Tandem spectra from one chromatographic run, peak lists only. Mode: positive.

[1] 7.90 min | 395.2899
strong (>30%): 378.2638
medium (5-30%): 149.0585 310.2006 311.2033 377.2502
weak (<5%): 109.1002 123.1157 239.1600 279.1542 377.2999

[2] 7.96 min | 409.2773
strong (>30%): 391.2571 392.2697
medium (5-30%): 123.0528 309.2127 335.2276 349.1268 351.2831 363.2382 373.3479 394.4352

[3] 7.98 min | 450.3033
strong (>30%): 377.3126 392.2540 432.3230 433.3003
medium (5-30%): 376.4106 390.3306 394.2319 405.3611 418.3660 442.1807

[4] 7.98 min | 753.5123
strong (>30%): 376.2575 377.2603 378.2635
medium (5-30%): 133.0851
weak (<5%): 156.9240 233.1886 259.2041 481.8098 489.8007 502.8820

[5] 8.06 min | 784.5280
strong (>30%): 409.3951 755.0215 766.5294 767.5146
medium (5-30%): 393.3783 398.3394 408.3278 749.6422 752.5035 776.3501

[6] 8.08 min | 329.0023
strong (>30%): 251.0035 252.9589
medium (5-30%): 175.0063 311.1597
weak (<5%): 98.9945 176.9972 199.0321 206.1627 255.1293 310.1877

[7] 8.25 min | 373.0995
strong (>30%): 313.1994 317.1458 355.4064 356.2527
medium (5-30%): 238.1653 271.1615 299.1732 327.2953 337.2449 354.3400

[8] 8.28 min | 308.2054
strong (>30%): 207.1195 224.1500 290.2263 291.1717 308.2054
medium (5-30%): 225.1659 252.2489 262.0700 272.0138 276.0385

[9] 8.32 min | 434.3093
strong (>30%): 376.2465
medium (5-30%): 416.2165 417.2765
weak (<5%): 109.1057 115.1183 326.1528 331.3177 371.2763 389.1405 406.1900

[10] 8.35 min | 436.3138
strong (>30%): 377.2605 436.3082
medium (5-30%): 104.0867 120.1502 122.9715 248.2106 298.1820 352.1817 376.2559 378.2639

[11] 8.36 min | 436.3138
strong (>30%): 376.3840 377.2979 391.3701 418.3726 419.3620
medium (5-30%): 227.2487 349.3783 378.3050 401.3175 417.7193

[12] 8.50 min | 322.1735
strong (>30%): 266.1559 304.2782 305.1910
medium (5-30%): 220.1891 238.1451 251.2149 262.3036 264.2487 286.3172 303.3217

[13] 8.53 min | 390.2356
strong (>30%): 306.2357
medium (5-30%): 307.1756 362.2667 372.2845
weak (<5%): 223.0833

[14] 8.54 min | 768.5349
strong (>30%): 392.2869 393.2417 750.7805 751.6125
medium (5-30%): 375.1606 376.3726 377.3464 467.4081 733.5842 738.1749

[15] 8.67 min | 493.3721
strong (>30%): 381.2927 392.2639 475.3662 476.3737
medium (5-30%): 375.3174 380.2881 433.4262 435.4396 448.3668 484.7855

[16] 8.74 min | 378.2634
strong (>30%): 266.2035 360.2342
medium (5-30%): 115.1144 292.2569 294.2835 295.2431 304.2695 308.2501 333.2377 361.2044

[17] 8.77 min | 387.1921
strong (>30%): 331.1285
medium (5-30%): 105.0692 387.1906
weak (<5%): 175.0144 231.0769 275.0665

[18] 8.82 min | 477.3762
strong (>30%): 209.0865 459.3411 460.3141
medium (5-30%): 191.2026 364.2816 376.2643 390.3117 421.1366 439.3824 468.5342

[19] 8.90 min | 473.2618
strong (>30%): 464.8217
medium (5-30%): 283.1490 360.3589 372.3334 387.2182 408.7204 415.4068 417.2527 455.3087 456.2521

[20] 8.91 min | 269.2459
strong (>30%): 195.1023 233.1990 251.1747
medium (5-30%): 109.1040 123.1278 127.0797 137.1205 191.1408 223.1739 237.1204

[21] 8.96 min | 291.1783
strong (>30%): 235.0617 273.1364
medium (5-30%): 149.0623 151.1117 169.1712 178.9930 221.1517 233.1518 245.2455
weak (<5%): 207.1731

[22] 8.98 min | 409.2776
strong (>30%): 391.2365 392.2286 394.3000
medium (5-30%): 255.2400 309.1834 327.2245 336.2350 349.3949 351.2742 363.3383

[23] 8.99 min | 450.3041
strong (>30%): 392.2814 433.2736
medium (5-30%): 432.3416
weak (<5%): 376.3813 377.2823 393.1395 394.2945 405.4579 415.3277 431.4549

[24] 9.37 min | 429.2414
strong (>30%): 412.2766 420.7712
medium (5-30%): 316.2682 317.2929 383.3137 384.3137 411.3820 421.3774
weak (<5%): 364.7816 373.1895

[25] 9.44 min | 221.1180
strong (>30%): 165.0740 203.1306
medium (5-30%): 163.1057 179.0895 193.1053
weak (<5%): 99.1126 149.0879 151.1097 161.1198 175.1717

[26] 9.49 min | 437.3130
strong (>30%): 308.1951 374.2416
medium (5-30%): 207.1118 392.2522
weak (<5%): 210.1843 224.1384 290.1850

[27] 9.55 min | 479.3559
strong (>30%): 163.0513 193.0614 308.1952 392.2523 423.1308
medium (5-30%): 161.0359 179.0461 367.0672 374.2422 447.1681

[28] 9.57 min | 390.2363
strong (>30%): 306.2186
medium (5-30%): 307.1720 362.2785 372.2958
weak (<5%): 223.0696

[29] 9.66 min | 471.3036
strong (>30%): 359.1610 371.2190
medium (5-30%): 277.2090 331.1735 424.3533
weak (<5%): 302.1902 321.2066 385.0710 428.3820 453.2906

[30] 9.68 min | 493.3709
strong (>30%): 102.1270

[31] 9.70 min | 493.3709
strong (>30%): 392.2318 475.3005
medium (5-30%): 375.2421 381.2918 433.4412 435.2117 448.1799 457.4955 476.3189 484.9361

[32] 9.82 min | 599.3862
strong (>30%): 216.1233 298.1831 385.2654 416.2093 467.3571
medium (5-30%): 184.1576 302.1772 499.3810 581.4731
weak (<5%): 582.4958

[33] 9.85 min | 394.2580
strong (>30%): 309.1988 310.2009 376.2480 394.2583
medium (5-30%): 308.1952
weak (<5%): 207.1118 208.1152 209.1178 282.1976 374.2415

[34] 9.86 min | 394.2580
strong (>30%): 376.2759
medium (5-30%): 309.2405 310.2032 374.2994 377.2327
weak (<5%): 281.2697 308.2438

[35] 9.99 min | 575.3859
strong (>30%): 558.3793 559.3986
medium (5-30%): 515.3531

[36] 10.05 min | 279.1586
strong (>30%): 205.0204
medium (5-30%): 149.0291 261.2633
weak (<5%): 195.1695 219.2144 221.2714 223.1276 233.2185

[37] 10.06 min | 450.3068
strong (>30%): 308.1952 374.2414 392.2520
weak (<5%): 97.0804 126.1466 171.0675 244.2490 283.7605 413.3966 446.9646

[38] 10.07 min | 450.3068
strong (>30%): 392.2151
medium (5-30%): 432.3161 433.3044
weak (<5%): 376.3228 387.1555 390.2471 394.2747 405.1877 415.1621 441.2544

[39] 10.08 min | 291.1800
strong (>30%): 235.0888 273.2059
medium (5-30%): 123.0846 149.0840 151.1151 169.1661 179.0691 207.0945 221.1472
weak (<5%): 245.1965

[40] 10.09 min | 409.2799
strong (>30%): 391.3404 392.2955
medium (5-30%): 309.3141 321.2460 349.2565 351.3492 363.2723 373.2892 374.3865
weak (<5%): 335.3503

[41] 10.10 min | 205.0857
strong (>30%): 135.1783 149.0772
medium (5-30%): 121.1550 163.2020 177.1996 187.2095
weak (<5%): 56.9289 111.1325 123.1451 147.1827

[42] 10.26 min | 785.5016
strong (>30%): 227.1993
medium (5-30%): 133.0852 139.0719 177.1115
weak (<5%): 111.0436 151.0724 155.0695 287.1430 292.9040 603.6100

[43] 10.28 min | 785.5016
strong (>30%): 392.3092 393.2792 394.2954 755.3004 768.4285 769.1770 777.1758
medium (5-30%): 227.2841 725.6216 756.1016

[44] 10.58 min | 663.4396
strong (>30%): 603.3875 607.3810 646.3853
medium (5-30%): 551.2516
weak (<5%): 607.9973 655.0372

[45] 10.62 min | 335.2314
strong (>30%): 195.0640 317.2621
medium (5-30%): 123.0705 177.2095 229.2620 233.1311 265.1797 289.2802 299.3438 303.3066

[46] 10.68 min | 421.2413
strong (>30%): 291.1925 376.2574
medium (5-30%): 375.2493
weak (<5%): 140.1057 140.1425 235.1174 236.1255 253.1281 263.1137 281.2429

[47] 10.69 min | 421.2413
strong (>30%): 319.2004
medium (5-30%): 337.1954 375.2565 376.2864
weak (<5%): 235.2095 281.3316 320.1905 361.2971 403.3064 404.3539

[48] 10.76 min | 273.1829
strong (>30%): 255.1878 273.1837
medium (5-30%): 149.1644 189.1980 215.1688 217.1247 245.1853
weak (<5%): 175.1983 177.1387 256.2226

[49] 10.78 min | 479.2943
strong (>30%): 392.2525
medium (5-30%): 367.3779 419.3141 421.1589 461.3570 462.3117
weak (<5%): 227.0983 391.3456 434.4584 460.4517

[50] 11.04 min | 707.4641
strong (>30%): 647.4804 690.4806
medium (5-30%): 691.5166
weak (<5%): 677.3842 699.0201

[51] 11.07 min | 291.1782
strong (>30%): 235.0558 273.1924
medium (5-30%): 149.1147 151.0949 169.1215 179.0305 221.1266 245.2570
weak (<5%): 133.0389 233.2280

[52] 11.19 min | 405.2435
strong (>30%): 303.1800 375.2498
medium (5-30%): 169.1329 170.1407 291.1930 321.1907
weak (<5%): 135.0659 155.1171 219.1232 220.1068

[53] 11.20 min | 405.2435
strong (>30%): 303.2232 375.2654
medium (5-30%): 170.1542 387.3088
weak (<5%): 169.2125 331.3122 375.9085

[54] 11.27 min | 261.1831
strong (>30%): 261.1816
medium (5-30%): 135.0797 149.0589 149.0953 177.0901 187.1107 191.1057 205.1212 233.1505 243.1732

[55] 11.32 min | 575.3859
strong (>30%): 558.3282
medium (5-30%): 515.3327 559.3588
weak (<5%): 566.9586 575.3942

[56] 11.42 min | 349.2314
strong (>30%): 249.2050 279.1598 331.2397
medium (5-30%): 149.1473 195.1495 265.2225 291.1979 303.2262 319.3047 321.3752

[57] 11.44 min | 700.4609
strong (>30%): 670.2667 692.0984
medium (5-30%): 353.0104 629.0583 648.2210 671.0560 683.4675
weak (<5%): 330.8010 374.7896 682.4973

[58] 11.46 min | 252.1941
strong (>30%): 96.0887 135.1167 152.1409 183.7881 192.1460 213.0341 234.1938 235.2055 240.9264 245.2965

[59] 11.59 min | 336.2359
strong (>30%): 291.1881 318.2092
medium (5-30%): 224.1996 235.1891 266.2629 276.2673 278.2812 280.2567 304.2491 319.2517

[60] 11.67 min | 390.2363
strong (>30%): 306.3272
medium (5-30%): 223.2568 362.3311 373.3451 381.6979
weak (<5%): 223.9080 290.1024 328.1272 354.3860 358.6574

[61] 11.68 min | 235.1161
strong (>30%): 97.1186 151.0898 165.0790 179.1441 217.1532
medium (5-30%): 83.1098 137.1248 189.2452 193.1941 207.1272

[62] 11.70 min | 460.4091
strong (>30%): 348.3290
medium (5-30%): 140.1479 321.2959 347.3975
weak (<5%): 209.2043 235.2502 349.3256 442.3170 443.3625

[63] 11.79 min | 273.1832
strong (>30%): 255.1582
medium (5-30%): 149.1231 177.1692 189.0972 215.1122 217.1529 245.1428
weak (<5%): 135.1005 229.2113 231.1313

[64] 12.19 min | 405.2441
strong (>30%): 170.1406 303.1799 375.2496
medium (5-30%): 169.1328 291.1927 321.1906
weak (<5%): 155.1170 219.1236 220.1070

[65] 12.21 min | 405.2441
strong (>30%): 303.1729 375.2661
medium (5-30%): 169.1491 170.1551 387.3081
weak (<5%): 303.7817 331.2060 348.4273 349.1931 388.1754

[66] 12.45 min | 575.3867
strong (>30%): 558.3143
medium (5-30%): 515.3539 559.3344
weak (<5%): 566.7776

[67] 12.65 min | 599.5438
strong (>30%): 460.4062 487.4307 599.5364
medium (5-30%): 486.5880 581.4770
weak (<5%): 140.0899 348.2848 461.4536 488.4238 582.3903

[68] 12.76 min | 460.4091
strong (>30%): 348.3105
medium (5-30%): 140.1390 321.2669 347.2971 349.2816 404.2503 442.3943 443.3088
weak (<5%): 227.2322 415.2915

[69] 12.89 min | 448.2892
strong (>30%): 390.2606
medium (5-30%): 430.2904 431.2762 439.9085
weak (<5%): 141.1040 308.2593 385.4471 393.1057 403.3615 413.3390

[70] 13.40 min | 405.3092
strong (>30%): 170.1406 303.1799 375.2497 405.3044
medium (5-30%): 169.1328 291.1929 321.1906
weak (<5%): 151.1222 155.1171 219.1236

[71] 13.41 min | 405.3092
strong (>30%): 170.1502 303.1758 375.2324
medium (5-30%): 169.1559 387.2967
weak (<5%): 155.1953 279.2358 331.2704 348.2395 388.2200

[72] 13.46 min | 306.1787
strong (>30%): 306.1798
medium (5-30%): 213.2399 222.1229
weak (<5%): 91.0532 92.0568 212.2365 223.1068

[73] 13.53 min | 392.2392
strong (>30%): 307.1830 308.1921 374.2416 392.2441
medium (5-30%): 290.1808 306.1800
weak (<5%): 170.1411 289.1751 309.1700 364.2497

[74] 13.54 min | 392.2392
strong (>30%): 308.1954 374.2641
medium (5-30%): 290.2005 306.2012 307.2220 309.1825
weak (<5%): 289.2284 364.3795 375.2812

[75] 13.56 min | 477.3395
strong (>30%): 390.2795
medium (5-30%): 459.4225 460.4246
weak (<5%): 365.3690 378.0618 389.4089 417.2054 419.4495 432.3708 441.3655

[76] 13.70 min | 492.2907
strong (>30%): 379.2874 380.2903 405.2804 447.2082 474.4861 475.4042 483.7889
medium (5-30%): 363.3233 392.9201 429.2617

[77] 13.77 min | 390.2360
strong (>30%): 306.1996
medium (5-30%): 307.1806 362.3454
weak (<5%): 223.1225 372.2793

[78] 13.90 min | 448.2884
strong (>30%): 390.2203
medium (5-30%): 430.3668 431.2646 439.8778
weak (<5%): 290.1949 308.2188 336.2754 342.1578 403.3564 429.4978

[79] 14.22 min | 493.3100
strong (>30%): 476.2982 493.3070
medium (5-30%): 184.0212 431.0414 477.2834
weak (<5%): 407.3126 439.1577 449.4114 459.2939 485.4610

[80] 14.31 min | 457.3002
strong (>30%): 399.2185
medium (5-30%): 383.2666 401.3511 439.3477 440.2585
weak (<5%): 309.2850 313.2188 335.2141 394.3611 412.4575

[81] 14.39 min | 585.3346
strong (>30%): 216.0963 371.2278
medium (5-30%): 298.1566 538.3656
weak (<5%): 159.1115 331.2562 397.2428 416.3426 453.3452 568.3987

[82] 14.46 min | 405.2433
strong (>30%): 170.1405 303.1797 375.2495
medium (5-30%): 169.1327 291.1927 321.1903
weak (<5%): 135.0658 155.1170 219.1228 220.1070

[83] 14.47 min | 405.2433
strong (>30%): 303.1751 375.2657
medium (5-30%): 170.1658 387.3295
weak (<5%): 169.2138 251.1978 303.8549 331.2208 388.2884

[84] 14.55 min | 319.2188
strong (>30%): 137.1274 197.1363 263.1390 301.2532
medium (5-30%): 135.1435 149.0857 165.1948 179.1580 207.0893 217.1319

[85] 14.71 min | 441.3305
strong (>30%): 315.1792
medium (5-30%): 335.0172 381.3206 423.3536 432.9685
weak (<5%): 133.0306 291.2664 309.3075 385.3296 424.4250

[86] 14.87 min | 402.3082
strong (>30%): 384.4059 385.2645
medium (5-30%): 339.3566 357.3094 367.2482
weak (<5%): 318.3813 343.2915 344.2028 366.3505 374.3892

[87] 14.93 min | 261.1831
strong (>30%): 177.1093 191.1280 205.1761 243.1991 261.1863
medium (5-30%): 135.0688 139.1196 149.1361 163.2067 203.1599

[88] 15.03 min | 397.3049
strong (>30%): 271.1560 379.2871
medium (5-30%): 275.1907 309.3430 337.2888 351.3673 355.2515 361.2873
weak (<5%): 291.2956 341.2238

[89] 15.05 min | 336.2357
strong (>30%): 301.3265 319.3472
medium (5-30%): 240.2728 291.2478 318.2483
weak (<5%): 205.1415 212.2590 254.1805 266.3115 280.3430

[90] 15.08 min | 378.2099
strong (>30%): 360.2662 361.2758
medium (5-30%): 123.0883 227.2146 228.2433 304.2350 332.2669 333.2534 342.3400 346.2923

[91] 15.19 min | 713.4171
strong (>30%): 216.0555 298.1393 499.2778
medium (5-30%): 299.2640 416.1710 500.2571 581.3929 613.5096 696.4796 704.5684

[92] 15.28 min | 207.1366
strong (>30%): 123.0906 137.1337 151.1726 189.1463
medium (5-30%): 97.1090 109.1320 149.1110 161.1510 163.1944 165.1750

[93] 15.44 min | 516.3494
strong (>30%): 359.1486 471.2812 499.3310
medium (5-30%): 377.3126 404.2170 498.3102
weak (<5%): 277.2052 472.3856 481.2936 507.5715

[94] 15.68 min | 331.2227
strong (>30%): 261.1972
medium (5-30%): 149.1351 275.1764 303.1870 313.3036
weak (<5%): 209.1454 247.2108 271.3147 285.2927 312.3667

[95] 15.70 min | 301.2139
strong (>30%): 217.0672 283.2027 301.2172
medium (5-30%): 140.1593 149.0481 201.0949 243.2010 245.0822 255.1508 264.0410

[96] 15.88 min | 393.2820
strong (>30%): 375.3403 376.2903
weak (<5%): 271.1939 281.2463 309.3183 323.2744 333.3392 337.2055 347.3961 357.3408

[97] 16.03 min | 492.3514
strong (>30%): 405.2552
medium (5-30%): 364.3679 380.3089 392.8605 474.4525 475.3975 483.9461
weak (<5%): 434.4388 447.4561 457.3440

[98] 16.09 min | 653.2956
strong (>30%): 597.3201
medium (5-30%): 541.2392 579.3369 598.2939 635.3511
weak (<5%): 369.2074 523.2455 546.8580 569.4311 595.5073

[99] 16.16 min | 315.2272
strong (>30%): 117.1064 259.2077 297.2566 298.2178
medium (5-30%): 149.0525 165.1649 193.1650 209.2148 231.2128 245.1595

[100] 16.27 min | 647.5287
strong (>30%): 508.4037 535.4120 600.5510 647.5199
medium (5-30%): 526.4596 534.7639 536.4091 547.5684 629.5101 630.5374

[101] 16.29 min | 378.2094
strong (>30%): 360.3054 361.1699
medium (5-30%): 99.0144 193.2138 195.1861 227.1811 304.3159 332.1483 333.3173 350.2397

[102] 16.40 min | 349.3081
strong (>30%): 349.3052
medium (5-30%): 95.0848 97.0640 109.1004 111.1162 123.0797 123.1161 125.0954 149.1316 151.1472

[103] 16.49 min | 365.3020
strong (>30%): 348.2990 349.2843
medium (5-30%): 297.0358 308.2894 309.1794 320.3199 324.2886 330.2720 331.3628 334.1682

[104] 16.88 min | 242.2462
strong (>30%): 207.1823 224.2297 225.2732
medium (5-30%): 144.1298 172.1873 186.2150 189.2195 198.0790 206.2100 210.2459

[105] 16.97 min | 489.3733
strong (>30%): 105.0366 229.0934 293.0150 369.1615 377.2408 383.1272 471.3437
medium (5-30%): 118.9807 247.0360 265.0398

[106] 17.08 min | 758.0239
strong (>30%): 722.6312 740.5726 741.5536
medium (5-30%): 281.2301 282.2702 339.9228 645.5771 646.5215 713.4238 739.5607

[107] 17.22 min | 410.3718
strong (>30%): 350.2914 392.3222 393.2401
medium (5-30%): 250.1387 289.1791 352.2939 364.3569 365.3315 368.9908 374.3459

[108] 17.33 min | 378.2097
strong (>30%): 360.3144 361.3254
medium (5-30%): 99.0864 141.1103 195.2374 266.3013 318.3755 322.3483 343.2233 346.3584

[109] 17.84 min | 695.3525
strong (>30%): 677.6246 678.5992 686.3906 687.0297
medium (5-30%): 619.1910 635.4079 637.4628 659.4446 665.2966 673.1814

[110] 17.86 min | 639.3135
strong (>30%): 583.3267 611.3881
medium (5-30%): 369.1964 582.4005
weak (<5%): 433.2447 527.2870 581.3570 584.2458 621.3771 622.5255

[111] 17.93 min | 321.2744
strong (>30%): 209.1643 303.2789 321.2729
medium (5-30%): 149.1556 237.2472 251.2729 263.2231 265.2609 275.2804 285.3223

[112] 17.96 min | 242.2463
strong (>30%): 189.1948 207.1989 224.2127 225.1326
medium (5-30%): 144.1546 187.2153 200.0515 201.2285 206.2399 214.1548

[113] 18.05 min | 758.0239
strong (>30%): 339.9845
medium (5-30%): 645.6581 646.4915 739.7590 740.6675 741.5919
weak (<5%): 255.2172 340.7526 585.8393 722.4586

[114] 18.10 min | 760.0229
strong (>30%): 730.2051 743.6481 752.0716
medium (5-30%): 227.2239 309.2640 647.5419 708.0609 741.4096 742.8006 751.4598

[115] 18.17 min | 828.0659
strong (>30%): 339.9647 453.9492 811.0967
medium (5-30%): 809.7845 819.3191
weak (<5%): 255.1722 269.2962 635.4214 759.3849 797.8196

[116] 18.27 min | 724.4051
strong (>30%): 171.1605 689.3711 706.5490 707.4741
medium (5-30%): 637.2900 638.4120 647.4540 661.3617 666.3337 715.9034

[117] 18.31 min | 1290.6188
strong (>30%): 569.0892 830.3912 971.4675 1006.7750 1064.0797 1074.5492 1132.7841 1166.6263 1230.4819 1233.2544

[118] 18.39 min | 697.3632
strong (>30%): 591.1409 639.4022
medium (5-30%): 323.3482 355.3271 565.4467 582.6512 637.3447 638.5231 679.6445 680.3784

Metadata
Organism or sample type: Homo sapiens
MS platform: LTQ Orbitrap Velos
Sample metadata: time: 24 h; treatment: mock infection; extract: MPLEx chloroform phase (lipids); method: lipidomics, positive mode, HSS T3 column, LTQ Orbitrap Velos; material: primary human microvascular endothelial cells
Title: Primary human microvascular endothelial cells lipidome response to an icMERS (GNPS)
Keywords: omics, lipidomics, MERS-CoV
